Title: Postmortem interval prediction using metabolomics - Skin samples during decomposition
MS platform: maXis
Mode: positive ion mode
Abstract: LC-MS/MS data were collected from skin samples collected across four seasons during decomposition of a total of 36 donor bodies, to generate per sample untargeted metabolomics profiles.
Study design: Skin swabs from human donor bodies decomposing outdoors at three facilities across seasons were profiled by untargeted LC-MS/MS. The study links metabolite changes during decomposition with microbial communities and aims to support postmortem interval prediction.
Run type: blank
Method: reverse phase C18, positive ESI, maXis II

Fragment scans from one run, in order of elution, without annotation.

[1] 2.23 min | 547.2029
233.0511, 53; 233.0801, 122; 234.0855, 56; 252.7210, 79; 337.0186, 74
337.1049, 999; 338.0810, 219; 338.1086, 298; 339.0812, 125; 339.1163, 56
456.8345, 79

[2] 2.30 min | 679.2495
243.1087, 82; 337.0488, 69; 337.1058, 508; 338.0994, 242; 347.2227, 41
363.1928, 65; 365.0450, 80; 365.1345, 999; 366.1435, 247; 432.8373, 35
463.0102, 59; 480.9961, 44; 624.8058, 39

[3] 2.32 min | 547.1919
217.0740, 106; 233.0577, 82; 233.0844, 143; 246.0010, 56; 337.1024, 999
338.0405, 70; 338.1111, 190; 365.1313, 38; 429.2195, 90; 442.0528, 55

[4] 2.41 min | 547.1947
190.1188, 63; 233.0744, 196; 235.9474, 27; 243.2464, 26; 313.2107, 73
321.8890, 53; 337.0015, 60; 337.1094, 999; 338.1082, 107; 339.0099, 60
365.1432, 110; 403.1935, 26; 510.2057, 43

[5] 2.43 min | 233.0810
198.0067, 39; 233.0795, 999

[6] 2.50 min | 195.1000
77.1124, 47; 92.0321, 67; 123.1214, 99; 193.0586, 72; 195.0981, 999

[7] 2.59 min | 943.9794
247.1695, 136; 261.1071, 96; 333.2117, 96; 339.9030, 147; 386.9164, 183
459.1371, 131; 511.9300, 98; 564.8204, 131; 574.1913, 96; 642.6991, 93
701.0760, 93; 726.0653, 87; 754.9953, 197; 943.9879, 999

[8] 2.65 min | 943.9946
261.1056, 728; 282.8202, 770; 284.9949, 895; 333.0090, 833; 365.1373, 770
374.7256, 583; 415.1146, 812; 492.9220, 916; 560.1737, 708; 584.6178, 728
592.0055, 874; 661.8195, 999; 787.0291, 833; 894.9437, 687

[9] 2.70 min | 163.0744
105.0338, 92; 107.0894, 119; 147.2720, 25; 163.0779, 999

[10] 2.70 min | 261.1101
169.1195, 999; 177.1189, 897; 203.0355, 551; 228.1611, 167; 241.1353, 436
243.2152, 397; 244.1140, 602

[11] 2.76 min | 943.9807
233.0826, 166; 287.0681, 142; 337.1004, 140; 344.9522, 156; 416.9094, 59
443.0766, 70; 464.8942, 75; 593.2227, 126; 601.9403, 83; 648.8203, 129
677.9407, 83; 756.8926, 89; 802.3597, 175; 943.9943, 999

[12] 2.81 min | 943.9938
176.0222, 666; 213.1071, 882; 233.0767, 749; 245.1300, 999; 337.1008, 915
338.1097, 816; 365.1414, 866; 374.9382, 616; 408.8018, 682; 480.5652, 632
537.9852, 816; 553.0682, 616; 666.9276, 866; 721.0659, 799

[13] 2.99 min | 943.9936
193.0789, 157; 267.1535, 172; 294.9317, 124; 310.7634, 121; 337.0876, 103
338.0817, 196; 365.1360, 142; 406.1749, 124; 467.1837, 109; 582.9316, 160
585.9999, 118; 593.2432, 121; 732.3219, 145; 943.9840, 999

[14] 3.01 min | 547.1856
233.0694, 203; 247.0981, 55; 313.2200, 43; 337.0394, 126; 337.1025, 999
338.0335, 54; 338.1076, 141; 339.0944, 27; 359.2346, 41; 366.1139, 34
376.9906, 38; 475.2964, 36; 507.3148, 40; 543.9227, 43

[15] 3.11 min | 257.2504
155.1060, 235; 160.9911, 212; 163.0707, 700; 177.0871, 175; 179.0747, 221
198.0954, 198; 226.7971, 51; 235.8648, 74; 240.0971, 184; 257.2500, 999

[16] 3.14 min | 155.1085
83.0677, 130; 91.0601, 192; 95.0807, 163; 109.1037, 999; 113.9469, 241
113.9667, 169; 155.1045, 130

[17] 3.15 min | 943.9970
332.9868, 298; 337.1127, 241; 345.1730, 209; 392.8352, 191; 415.0918, 230
427.1511, 188; 504.0396, 128; 504.9727, 244; 533.0865, 174; 545.9699, 131
576.8330, 174; 672.0148, 131; 727.5789, 241; 943.9932, 999

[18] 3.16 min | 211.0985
105.0137, 119; 105.0319, 538; 109.0619, 152; 109.0963, 212; 125.9889, 102
129.9835, 141; 148.9477, 91; 149.0609, 999; 149.1350, 52; 150.0739, 237
153.0878, 218; 193.1297, 149

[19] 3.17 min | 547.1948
223.1241, 37; 226.9505, 35; 233.0804, 156; 239.1363, 33; 336.9965, 33
337.1052, 999; 338.1136, 147; 339.1139, 98; 365.1443, 57; 401.1789, 36
407.0121, 30; 409.0009, 35; 512.1622, 30; 531.1876, 29

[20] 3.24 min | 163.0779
105.0372, 114; 106.0206, 36; 115.0259, 128; 146.1057, 76; 163.0771, 999

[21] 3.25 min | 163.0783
102.0999, 113; 105.0340, 523; 117.0795, 133; 136.0805, 142; 163.0763, 999

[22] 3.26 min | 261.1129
127.0534, 60; 163.0140, 31; 172.1432, 77; 174.1561, 63; 177.0688, 66
203.0372, 49; 203.0941, 67; 214.9921, 68; 220.1450, 122; 221.0296, 36
239.0867, 53; 245.0742, 94; 252.1373, 62; 261.1104, 999

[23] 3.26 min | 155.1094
95.0543, 256; 109.0664, 221; 109.1015, 999; 110.1036, 174; 111.0856, 78
113.0602, 195; 116.0010, 517; 127.1129, 304; 131.9798, 156

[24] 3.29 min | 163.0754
105.0354, 999; 149.0949, 118; 150.9544, 90

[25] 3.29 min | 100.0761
100.0381, 206; 100.0553, 147; 100.0763, 999

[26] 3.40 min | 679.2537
315.1223, 39; 337.0453, 77; 337.1034, 956; 338.1052, 212; 339.1051, 42
365.1392, 999; 366.0478, 50; 366.1408, 319; 367.1160, 55; 367.1375, 42
407.1521, 40; 429.0922, 42; 475.0303, 39; 504.8203, 40

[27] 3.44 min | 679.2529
196.0980, 48; 311.0511, 34; 335.8720, 35; 337.0414, 32; 337.1028, 600
338.1126, 203; 339.1319, 34; 365.0216, 56; 365.1375, 999; 366.1387, 456
367.1335, 32; 485.1322, 37; 561.0383, 42; 653.8365, 33

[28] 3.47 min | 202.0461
123.1187, 187; 157.0523, 217; 202.0482, 999

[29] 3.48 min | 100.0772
90.9484, 285; 100.0790, 999

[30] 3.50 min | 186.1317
92.0599, 99; 96.9924, 61; 97.0466, 67; 115.9665, 78; 128.1031, 87
141.0973, 76; 145.1061, 250; 146.1809, 67; 163.1174, 999; 164.1096, 78
170.0598, 77; 180.0191, 65; 181.1188, 165; 186.1312, 639
